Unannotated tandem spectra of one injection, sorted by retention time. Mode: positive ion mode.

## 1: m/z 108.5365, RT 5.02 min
[76.070,5%]
[86.010,46%]
[87.003,100%]
[96.005,69%]
[105.023,71%]

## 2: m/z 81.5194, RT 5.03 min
[78.893,71%]
[79.019,72%]
[79.522,100%]

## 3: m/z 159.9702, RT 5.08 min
[90.974,28%]
[102.969,25%]
[114.090,23%]
[137.970,32%]
[139.986,45%]
[141.824,3%]
[141.957,100%]
[143.103,25%]
[143.989,21%]

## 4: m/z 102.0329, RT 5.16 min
[79.017,86%]
[84.976,10%]
[88.024,76%]
[97.005,48%]
[97.026,40%]
[100.027,100%]

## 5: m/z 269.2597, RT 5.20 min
[97.121,40%]
[123.045,15%]
[151.165,33%]
[155.060,25%]
[157.109,21%]
[160.003,33%]
[164.039,20%]
[166.847,11%]
[167.076,26%]
[167.186,26%]
[178.891,33%]
[181.014,32%]
[186.110,36%]
[188.952,26%]
[194.868,14%]
[206.003,17%]
[207.146,26%]
[210.928,20%]
[211.099,23%]
[211.174,28%]
[222.082,17%]
[226.250,18%]
[227.070,19%]
[228.014,20%]
[229.009,16%]
[236.932,6%]
[240.030,23%]
[241.227,21%]
[250.007,23%]
[252.074,19%]
[252.140,16%]
[262.711,23%]
[265.917,18%]
[267.196,10%]
[269.258,100%]

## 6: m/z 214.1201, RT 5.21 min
[98.995,69%]
[109.029,44%]
[126.977,60%]
[131.933,61%]
[149.967,54%]
[163.025,11%]
[167.014,33%]
[172.007,62%]
[201.073,59%]
[203.125,88%]
[214.118,100%]

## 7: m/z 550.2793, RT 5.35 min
[115.960,6%]
[119.955,7%]
[133.013,8%]
[136.931,8%]
[138.103,7%]
[139.098,6%]
[177.119,5%]
[186.118,8%]
[214.006,6%]
[281.123,6%]
[292.806,7%]
[305.098,5%]
[308.008,7%]
[313.912,5%]
[355.151,8%]
[379.962,5%]
[380.842,6%]
[388.422,8%]
[393.296,7%]
[409.077,8%]
[412.817,11%]
[437.196,100%]
[437.247,11%]
[438.196,21%]
[439.208,7%]
[451.083,7%]
[451.239,5%]
[461.377,7%]
[467.254,10%]
[471.182,8%]
[489.134,7%]
[493.524,6%]
[527.502,7%]
[528.530,7%]
[534.342,6%]
[537.513,8%]

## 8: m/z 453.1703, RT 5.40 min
[123.120,33%]
[172.093,31%]
[198.183,40%]
[202.036,42%]
[207.060,63%]
[250.955,52%]
[254.057,41%]
[257.096,49%]
[267.008,38%]
[277.197,30%]
[292.902,42%]
[314.889,34%]
[331.215,41%]
[334.232,45%]
[339.256,38%]
[343.131,19%]
[348.911,48%]
[352.795,55%]
[353.083,28%]
[354.047,25%]
[365.135,39%]
[366.382,46%]
[370.018,54%]
[373.126,37%]
[374.106,59%]
[377.030,41%]
[379.912,39%]
[382.380,36%]
[386.951,28%]
[390.054,48%]
[391.150,37%]
[395.183,20%]
[398.185,32%]
[409.870,35%]
[432.179,60%]
[453.172,100%]

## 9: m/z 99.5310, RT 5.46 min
[77.933,34%]
[77.991,14%]
[78.029,18%]
[78.940,28%]
[78.983,12%]
[87.006,46%]
[88.021,68%]
[90.959,26%]
[96.013,33%]
[97.028,100%]

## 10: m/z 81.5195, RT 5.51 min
[79.015,100%]

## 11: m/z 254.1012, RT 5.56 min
[129.952,60%]
[143.106,52%]
[151.146,34%]
[152.054,5%]
[171.161,5%]
[172.098,100%]
[172.224,15%]
[172.832,29%]
[173.102,43%]
[175.098,52%]
[176.073,31%]
[177.198,28%]
[178.203,13%]
[186.110,15%]
[194.073,24%]
[196.072,47%]
[211.990,38%]
[212.008,34%]
[214.003,35%]
[218.021,35%]
[219.121,36%]
[220.757,15%]
[232.034,50%]
[239.150,76%]

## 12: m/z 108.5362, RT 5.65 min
[96.007,100%]
[98.010,95%]
[99.015,88%]

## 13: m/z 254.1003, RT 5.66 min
[116.992,26%]
[127.825,21%]
[128.963,25%]
[140.048,23%]
[141.028,32%]
[159.930,3%]
[163.812,3%]
[172.098,60%]
[173.099,29%]
[185.035,22%]
[194.985,19%]
[197.151,26%]
[210.216,14%]
[212.013,33%]
[232.928,25%]
[239.151,34%]
[247.120,15%]
[254.101,100%]

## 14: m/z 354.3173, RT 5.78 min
[96.087,40%]
[103.057,48%]
[167.000,31%]
[169.098,35%]
[172.095,31%]
[185.031,51%]
[229.051,12%]
[230.138,27%]
[233.981,54%]
[254.097,33%]
[257.107,21%]
[260.100,4%]
[263.952,30%]
[267.033,38%]
[268.236,54%]
[277.279,23%]
[278.296,24%]
[294.314,40%]
[308.088,25%]
[312.676,4%]
[313.178,44%]
[313.292,45%]
[314.042,24%]
[320.255,33%]
[320.287,44%]
[326.315,32%]
[330.154,35%]
[331.315,52%]
[332.300,37%]
[337.225,30%]
[337.324,25%]
[338.329,35%]
[349.314,32%]
[352.066,31%]
[352.178,31%]
[354.316,100%]

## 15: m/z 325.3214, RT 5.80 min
[83.082,44%]
[84.961,32%]
[109.106,64%]
[114.090,28%]
[129.105,40%]
[143.116,55%]
[190.028,4%]
[203.181,22%]
[205.027,60%]
[205.133,9%]
[212.070,36%]
[213.198,40%]
[214.125,51%]
[219.921,50%]
[229.030,36%]
[236.904,41%]
[238.231,19%]
[262.939,30%]
[281.259,39%]
[285.161,28%]
[285.280,40%]
[288.001,13%]
[292.081,19%]
[325.321,100%]

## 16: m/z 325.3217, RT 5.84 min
[77.005,26%]
[114.094,20%]
[115.077,7%]
[132.091,7%]
[133.084,9%]
[134.930,3%]
[168.174,20%]
[181.160,21%]
[213.198,19%]
[215.095,19%]
[226.073,20%]
[239.977,20%]
[254.916,31%]
[258.113,21%]
[265.165,16%]
[265.969,35%]
[267.056,15%]
[270.132,15%]
[282.221,25%]
[283.270,18%]
[285.288,17%]
[310.179,28%]
[312.034,3%]
[314.204,5%]
[323.312,24%]
[323.749,11%]
[325.320,100%]

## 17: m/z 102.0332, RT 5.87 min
[79.017,47%]
[88.022,100%]
[89.022,19%]
[97.027,51%]

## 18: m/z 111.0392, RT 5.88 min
[79.016,76%]
[88.023,76%]
[89.013,63%]
[97.028,100%]
[99.014,60%]
[100.004,57%]
[100.034,69%]

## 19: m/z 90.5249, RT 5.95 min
[79.017,47%]
[79.088,4%]
[88.023,100%]
[89.009,20%]
[89.022,22%]

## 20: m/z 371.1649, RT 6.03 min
[113.988,40%]
[124.125,37%]
[141.122,44%]
[175.037,32%]
[175.153,6%]
[186.036,34%]
[240.085,29%]
[241.897,31%]
[242.048,22%]
[246.920,22%]
[252.168,14%]
[254.957,24%]
[258.113,35%]
[286.926,34%]
[298.113,40%]
[301.031,35%]
[308.336,39%]
[309.066,24%]
[317.359,8%]
[319.733,36%]
[323.319,29%]
[327.181,31%]
[328.200,46%]
[331.934,32%]
[335.964,35%]
[336.328,34%]
[342.162,26%]
[346.234,27%]
[365.043,24%]
[367.245,14%]
[369.222,36%]
[369.283,18%]
[371.160,100%]

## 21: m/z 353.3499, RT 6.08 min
[101.043,46%]
[117.069,26%]
[129.073,33%]
[129.096,33%]
[171.147,35%]
[183.219,38%]
[199.048,26%]
[199.129,25%]
[211.847,32%]
[227.762,14%]
[228.221,39%]
[230.139,43%]
[240.091,44%]
[248.911,23%]
[253.287,42%]
[254.151,30%]
[269.955,44%]
[282.261,18%]
[289.133,26%]
[295.264,27%]
[296.327,13%]
[310.182,28%]
[313.187,27%]
[313.299,36%]
[314.183,30%]
[318.977,15%]
[320.267,33%]
[321.267,33%]
[331.191,55%]
[331.296,22%]
[332.315,27%]
[337.284,39%]
[349.334,38%]
[351.246,12%]
[351.339,20%]
[353.350,100%]

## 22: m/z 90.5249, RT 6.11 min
[79.016,48%]
[79.929,5%]
[87.000,13%]
[88.022,100%]
[88.977,3%]

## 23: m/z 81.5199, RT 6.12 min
[79.021,100%]

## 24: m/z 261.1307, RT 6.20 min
[86.103,20%]
[108.080,27%]
[125.037,28%]
[161.995,27%]
[165.038,28%]
[175.982,2%]
[183.178,26%]
[198.003,18%]
[212.125,23%]
[217.088,21%]
[239.027,16%]
[239.245,2%]
[255.046,13%]
[261.132,100%]

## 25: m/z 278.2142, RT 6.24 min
[106.064,34%]
[134.102,45%]
[149.021,45%]
[163.111,75%]
[166.049,49%]
[172.091,45%]
[175.111,36%]
[176.036,27%]
[179.005,34%]
[181.916,4%]
[216.825,35%]
[218.953,29%]
[219.173,100%]
[221.115,31%]
[231.937,30%]
[236.948,21%]
[238.923,13%]
[238.957,38%]
[254.079,38%]
[255.024,23%]
[255.876,4%]
[267.076,26%]

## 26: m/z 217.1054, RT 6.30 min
[85.963,9%]
[110.902,1%]
[135.969,9%]
[151.980,8%]
[152.024,15%]
[152.068,2%]
[158.963,2%]
[160.113,11%]
[177.108,10%]
[194.008,10%]
[199.152,9%]
[217.105,100%]

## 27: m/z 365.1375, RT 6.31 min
[105.033,41%]
[134.965,37%]
[137.138,49%]
[171.109,50%]
[177.166,44%]
[185.027,53%]
[212.865,6%]
[213.103,43%]
[213.196,48%]
[227.205,37%]
[250.174,56%]
[251.244,47%]
[254.096,57%]
[258.059,46%]
[259.239,57%]
[261.954,37%]
[266.096,28%]
[272.947,6%]
[280.048,43%]
[283.288,34%]
[290.291,46%]
[306.072,44%]
[307.196,21%]
[309.291,41%]
[321.229,56%]
[349.316,34%]
[350.338,61%]
[351.325,26%]
[363.215,61%]
[365.137,100%]

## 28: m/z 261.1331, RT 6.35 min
[136.090,24%]
[164.799,2%]
[185.073,25%]
[198.000,24%]
[201.172,17%]
[203.031,16%]
[210.900,14%]
[215.165,2%]
[217.124,2%]
[219.123,6%]
[221.014,12%]
[221.147,19%]
[261.133,100%]

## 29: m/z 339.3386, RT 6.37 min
[114.090,33%]
[125.131,31%]
[139.150,40%]
[172.096,43%]
[173.127,26%]
[211.162,4%]
[211.868,10%]
[216.954,40%]
[220.119,51%]
[240.120,51%]
[240.193,11%]
[241.221,44%]
[245.021,78%]
[245.937,48%]
[249.131,18%]
[254.098,33%]
[258.954,11%]
[263.759,4%]
[264.202,22%]
[281.147,45%]
[281.864,12%]
[296.150,22%]
[297.112,45%]
[300.066,34%]
[321.029,29%]
[337.102,7%]
[339.337,100%]

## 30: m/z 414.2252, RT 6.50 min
[161.128,22%]
[173.009,3%]
[186.104,25%]
[235.166,16%]
[239.232,6%]
[258.873,23%]
[276.954,28%]
[301.144,100%]
[301.179,34%]
[301.286,7%]
[301.376,9%]
[302.147,37%]
[302.177,22%]
[302.844,8%]
[302.969,7%]
[303.145,25%]
[312.205,18%]
[313.204,18%]
[313.690,31%]
[319.164,19%]
[331.207,14%]
[343.203,22%]
[346.863,22%]
[357.109,22%]
[372.012,23%]
[372.165,16%]
[374.212,30%]
[376.878,26%]
[391.086,23%]
[412.355,20%]

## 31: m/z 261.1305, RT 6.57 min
[126.047,2%]
[130.092,26%]
[137.832,20%]
[143.999,14%]
[157.026,21%]
[164.919,16%]
[173.104,18%]
[178.960,17%]
[179.000,18%]
[184.089,2%]
[185.097,21%]
[190.135,21%]
[194.932,14%]
[204.169,19%]
[220.048,20%]
[222.895,7%]
[230.096,21%]
[236.966,14%]
[237.986,8%]
[240.024,15%]
[261.130,100%]

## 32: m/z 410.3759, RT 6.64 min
[80.947,18%]
[95.084,16%]
[100.072,19%]
[113.960,21%]
[149.130,18%]
[156.195,2%]
[178.885,17%]
[184.978,16%]
[190.969,15%]
[208.171,10%]
[236.161,16%]
[254.101,20%]
[256.104,18%]
[281.950,11%]
[305.317,15%]
[307.886,17%]
[316.029,9%]
[332.337,22%]
[342.290,2%]
[343.225,16%]
[348.320,18%]
[350.982,7%]
[352.167,17%]
[352.895,13%]
[354.196,8%]
[365.361,20%]
[367.398,17%]
[369.260,21%]
[371.153,24%]
[376.317,18%]
[376.362,6%]
[385.269,15%]
[394.357,22%]
[395.360,19%]
[404.949,12%]
[410.373,100%]

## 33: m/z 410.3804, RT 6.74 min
[100.074,68%]
[102.067,52%]
[104.976,31%]
[107.971,55%]
[132.093,49%]
[154.009,30%]
[155.052,54%]
[156.091,29%]
[164.011,60%]
[216.190,66%]
[218.944,49%]
[247.252,29%]
[270.097,53%]
[277.257,42%]
[280.254,49%]
[289.161,30%]
[307.873,42%]
[320.332,38%]
[321.208,50%]
[321.315,46%]
[329.087,37%]
[333.314,38%]
[343.131,55%]
[348.299,29%]
[348.336,43%]
[365.357,48%]
[366.337,41%]
[368.352,45%]
[368.868,40%]
[371.162,60%]
[372.174,56%]
[375.345,40%]
[393.340,42%]
[408.185,41%]
[408.410,43%]
[410.375,100%]

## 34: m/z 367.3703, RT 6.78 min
[84.956,20%]
[118.074,31%]
[124.088,14%]
[162.092,18%]
[173.984,14%]
[216.922,17%]
[226.199,23%]
[241.150,16%]
[253.221,21%]
[254.104,26%]
[266.190,9%]
[271.143,28%]
[283.281,25%]
[295.008,6%]
[307.315,19%]
[308.944,15%]
[319.180,26%]
[321.282,17%]
[324.888,25%]
[325.168,15%]
[336.264,21%]
[346.224,15%]
[348.291,13%]
[365.135,17%]
[365.352,16%]
[367.369,100%]

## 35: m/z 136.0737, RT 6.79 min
[107.050,22%]
[136.074,100%]

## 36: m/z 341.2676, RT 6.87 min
[85.099,19%]
[96.108,2%]
[138.960,2%]
[183.049,22%]
[196.183,10%]
[211.150,16%]
[220.931,16%]
[222.103,18%]
[224.074,18%]
[225.887,20%]
[227.090,20%]
[230.138,26%]
[240.930,15%]
[246.989,20%]
[249.806,11%]
[250.104,9%]
[258.925,11%]
[264.059,16%]
[265.163,24%]
[281.226,24%]
[285.950,34%]
[294.305,38%]
[299.181,17%]
[299.994,18%]
[301.052,17%]
[312.287,21%]
[314.888,18%]
[318.118,16%]
[325.325,36%]
[338.066,12%]
[338.308,6%]
[339.303,19%]
[339.338,40%]
[341.269,100%]

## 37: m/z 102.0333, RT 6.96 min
[79.016,100%]
[79.073,37%]
[85.026,57%]
[88.025,88%]
[97.031,92%]

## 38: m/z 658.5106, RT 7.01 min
[177.108,17%]
[184.894,33%]
[212.070,34%]
[221.011,34%]
[224.074,23%]
[232.870,26%]
[243.095,23%]
[246.083,25%]
[254.107,22%]
[259.895,25%]
[281.850,29%]
[326.208,33%]
[350.267,25%]
[365.145,32%]
[377.334,20%]
[380.686,25%]
[396.935,18%]
[400.886,23%]
[406.324,19%]
[423.190,22%]
[425.212,35%]
[469.039,22%]
[473.203,30%]
[477.008,34%]
[479.891,21%]
[502.778,17%]
[504.962,24%]
[522.205,22%]
[539.187,23%]
[548.092,29%]
[567.853,17%]
[568.877,20%]
[614.798,30%]
[615.094,25%]
[656.655,22%]
[658.510,100%]

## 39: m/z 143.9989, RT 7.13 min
[84.053,48%]
[102.955,50%]
[104.110,5%]
[117.956,44%]
[121.966,100%]
[122.026,40%]
[125.982,50%]

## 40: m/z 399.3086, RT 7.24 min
[83.019,22%]
[115.956,18%]
[138.031,16%]
[183.057,16%]
[197.061,14%]
[203.057,2%]
[225.162,15%]
[232.934,18%]
[249.168,11%]
[262.862,15%]
[266.102,18%]
[275.250,14%]
[285.813,2%]
[300.328,2%]
[309.178,25%]
[320.139,15%]
[337.109,14%]
[351.343,14%]
[352.328,12%]
[353.946,15%]
[356.197,11%]
[370.143,11%]
[377.323,11%]
[380.233,14%]
[381.241,10%]
[399.310,100%]

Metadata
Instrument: maXis
Study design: Skin swabs from Hadza people and from chimpanzees, plus environmental items such as repellents, were profiled by untargeted LC-MS/MS. The design compares skin of different body sites and species against control blanks.
Run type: blank
Method: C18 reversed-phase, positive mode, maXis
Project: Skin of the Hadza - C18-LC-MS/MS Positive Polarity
